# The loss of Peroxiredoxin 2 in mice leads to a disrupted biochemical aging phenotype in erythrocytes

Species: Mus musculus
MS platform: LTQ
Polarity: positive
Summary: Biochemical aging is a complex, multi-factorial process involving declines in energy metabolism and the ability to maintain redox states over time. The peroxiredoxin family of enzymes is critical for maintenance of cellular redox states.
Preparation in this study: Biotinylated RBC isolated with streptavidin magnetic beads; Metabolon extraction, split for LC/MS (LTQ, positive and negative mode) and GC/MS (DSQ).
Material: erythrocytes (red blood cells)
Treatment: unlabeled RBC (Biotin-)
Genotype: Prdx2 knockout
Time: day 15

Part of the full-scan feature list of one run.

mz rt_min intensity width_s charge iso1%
323.6 5.20 2.5e6 2 - -
346.3 5.20 1.8e6 2 1 21
647.0 5.20 1.4e6 2 1 39
669.2 5.20 9.1e5 2 1 39
377.4 5.20 2.3e5 2 1 21
322.4 5.20 1.9e5 2 - -
341.2 5.20 1.1e5 2 1 30
376.4 5.20 8.5e4 2 - -
746.3 5.21 7.6e4 2 1 49
367.3 5.24 1.4e5 2 - -
362.0 5.24 1.3e5 1 - -
260.1 5.24 1.0e5 2 - -
439.1 5.25 1.2e5 5 - -
423.1 5.26 3.3e5 4 1 33
445.3 5.27 1.2e5 8 1 36
439.9 5.27 9.9e4 6 - -
857.6 5.27 1.1e5 2 - -
433.4 5.27 9.5e4 5 - -
329.9 5.28 5.9e5 2 1 21
863.0 5.28 2.0e5 4 1 69
313.1 5.28 1.6e5 2 - -
434.0 5.28 1.3e5 4 - -
329.3 5.28 1.3e5 2 - -
322.3 5.28 1.2e5 2 - -
335.2 5.28 1.1e5 2 - -
752.7 5.28 9.2e4 2 - -
372.0 5.28 8.1e4 2 1 29
747.9 5.28 7.9e4 1 - -
419.0 5.29 1.1e6 4 1 28
441.3 5.29 3.1e5 6 - -
435.1 5.29 2.8e5 4 - -
853.3 5.29 2.5e5 4 1 43
858.4 5.29 2.0e5 4 - -
859.0 5.29 4.8e5 4 1 73
434.6 5.29 3.3e5 2 - -
853.7 5.29 2.2e5 4 1 46
338.1 5.29 9.5e4 3 - -
852.0 5.29 7.5e4 3 - -
279.1 5.30 4.8e5 2 1 22
435.8 5.30 4.3e5 4 1 18
477.9 5.30 1.9e5 5 1 32
852.8 5.30 1.2e5 4 - -
718.8 5.30 8.4e4 2 1 57
301.3 5.30 8.3e4 2 - -
273.3 5.31 7.5e4 4 - -
835.0 5.31 7.2e4 2 1 72
399.2 5.31 2.1e5 2 1 30
274.1 5.31 1.2e5 2 1 26
421.1 5.31 1.1e5 4 - -
442.4 5.31 8.6e4 6 - -
756.5 5.35 1.4e5 5 1 46
376.1 5.35 1.3e5 3 - -
381.2 5.35 8.9e4 4 - -
290.1 5.35 2.3e5 3 1 23
396.1 5.36 2.6e5 4 1 26
550.7 5.37 1.8e5 2 1 40
344.1 5.37 9.6e4 2 - -
401.3 5.37 7.2e4 9 - -
380.1 5.37 1.6e5 3 - -
785.5 5.37 8.0e4 3 1 28
382.1 5.37 7.4e4 4 - -
304.0 5.38 3.0e5 2 1 19
782.4 5.39 5.3e5 5 1 48
815.5 5.39 1.1e5 15 1 52
804.5 5.39 2.3e5 6 1 49
837.6 5.39 7.5e4 10 - -
348.1 5.40 9.4e4 2 - -
352.2 5.40 8.2e4 3 - -
436.0 5.41 1.2e5 3 - -
472.2 5.41 1.7e5 2 1 32
477.4 5.41 7.4e4 3 - -
444.1 5.44 1.1e5 3 - -
429.4 5.44 9.7e4 5 - -
470.2 5.44 9.0e4 2 - -
360.2 5.45 2.1e5 3 - -
318.1 5.45 1.9e5 3 - -
468.1 5.45 7.8e4 4 - -
102.2 5.46 4.0e5 29 1 11
678.4 5.46 1.1e5 2 - -
130.2 5.46 1.0e5 29 - -
653.9 5.46 7.3e4 2 - -
414.2 5.46 2.9e5 3 1 31
426.1 5.46 1.4e5 7 1 44
502.3 5.47 1.7e5 4 1 36
546.3 5.47 1.7e5 2 1 37
590.3 5.47 1.4e5 2 1 42
634.4 5.47 1.3e5 4 - -
413.5 5.47 1.3e5 2 - -
463.4 5.47 1.2e5 2 1 42
458.2 5.47 2.4e5 2 1 30
370.1 5.47 1.3e5 2 1 37
507.4 5.47 9.0e4 2 1 32
322.3 5.47 7.9e4 4 - -
629.5 5.47 7.3e4 2 - -
307.0 5.48 1.8e6 2 1 18
329.2 5.48 4.6e5 2 1 24
365.9 5.48 3.5e5 2 - -
634.8 5.48 2.5e5 3 1 46
470.2 5.48 9.7e4 2 - -
323.5 5.49 2.6e5 4 - -
744.4 5.50 9.1e4 4 1 49
433.3 5.51 9.0e4 3 - -
680.0 5.52 6.6e5 4 1 50
722.2 5.52 2.4e5 4 1 51
428.1 5.52 2.2e5 2 - -
679.3 5.52 1.1e5 3 - -
685.5 5.52 1.1e5 4 1 50
425.5 5.52 9.9e4 2 - -
663.3 5.53 6.1e5 4 1 43
367.3 5.53 1.3e5 3 1 40
362.0 5.53 4.5e5 3 1 26
345.2 5.53 9.1e4 3 - -
332.0 5.54 1.5e5 2 1 24
356.2 5.55 1.6e5 3 1 31
464.2 5.55 1.3e5 2 1 32
394.5 5.55 7.7e4 3 - -
829.5 5.55 1.7e5 4 - -
243.2 5.55 9.3e4 2 - -
292.1 5.57 8.7e4 2 1 30
336.3 5.57 8.3e4 2 - -
442.1 5.57 5.6e5 2 1 27
346.2 5.57 8.7e4 4 1 22
447.4 5.57 7.6e4 2 - -
806.4 5.59 9.6e5 5 1 47
703.4 5.60 1.5e6 4 1 39
725.5 5.61 3.9e5 8 1 50
723.3 5.63 8.4e4 3 - -
456.2 5.64 3.5e6 2 1 28
461.4 5.64 4.5e5 2 1 32
498.0 5.64 1.1e5 2 1 40
724.1 5.64 8.0e4 3 - -
394.5 5.65 1.1e5 4 - -
161.0 5.65 8.6e4 20 - -
435.9 5.65 7.9e4 2 - -
828.5 5.66 2.8e5 3 - -
419.1 5.66 2.2e5 4 1 28
330.1 5.66 2.0e5 2 1 25
830.5 5.66 1.6e5 4 1 56
441.3 5.69 9.0e4 5 1 44
754.5 5.69 1.5e6 3 1 47
732.4 5.69 3.6e5 3 1 38
854.4 5.69 3.2e5 3 1 48
832.5 5.69 1.1e5 4 1 58
417.3 5.69 7.2e4 5 - -
751.5 5.70 6.7e5 2 1 51
729.4 5.70 2.3e5 3 1 43
731.7 5.71 7.8e4 1 - -
804.5 5.71 2.1e6 2 1 46
470.1 5.71 2.0e5 2 1 30
781.7 5.71 1.8e5 4 - -
810.5 5.73 1.3e5 3 1 49
384.2 5.73 8.1e4 2 - -
839.4 5.76 1.3e5 3 - -
782.5 5.78 2.4e6 6 1 48
868.6 5.80 7.7e4 5 - -
484.2 5.80 1.3e5 2 1 41
180.2 5.83 7.2e4 6 - -
102.2 5.84 3.1e5 8 - -
419.1 5.84 1.2e5 5 - -
808.4 5.85 5.7e5 4 1 53
181.0 5.85 9.1e4 14 - -
830.4 5.86 1.9e5 3 1 65
780.5 5.87 3.7e5 9 - -
391.0 5.90 8.7e5 2 1 27
407.6 5.90 1.7e5 2 1 16
797.3 5.90 1.7e5 3 - -
413.3 5.90 1.1e5 2 1 23
450.0 5.90 9.5e4 2 1 31
406.7 5.90 7.2e4 2 - -
796.5 5.90 7.8e4 2 - -
758.5 5.93 2.9e6 7 1 44
781.5 5.95 1.8e5 10 - -
800.7 5.98 7.7e4 3 - -
802.3 5.99 3.0e5 4 - -
395.1 6.00 1.7e7 2 1 23
411.3 6.00 4.4e6 3 - -
454.0 6.00 9.2e5 3 1 30
417.4 6.00 8.1e5 3 1 30
826.7 6.00 3.3e5 2 - -
825.9 6.00 1.2e5 3 - -
705.5 6.00 1.0e5 4 1 66
805.3 6.01 2.7e7 2 - -
806.9 6.01 8.1e6 2 - -
811.0 6.01 6.7e6 2 1 43
784.5 6.01 1.5e6 6 1 42
412.8 6.01 4.9e5 4 - -
802.5 6.01 4.4e5 4 - -
409.7 6.01 3.9e5 2 - -
808.6 6.01 3.8e5 3 - -
809.5 6.01 3.8e5 3 - -
801.3 6.01 2.2e5 4 - -
495.3 6.01 8.6e4 4 - -
426.1 6.01 7.9e4 4 - -
810.3 6.01 7.9e5 2 - -
803.2 6.01 7.7e5 3 - -
801.6 6.01 2.3e5 5 - -
408.8 6.01 1.9e5 4 - -
453.2 6.02 2.1e5 3 - -
359.3 6.02 1.4e5 13 - -
827.8 6.02 1.3e5 4 - -
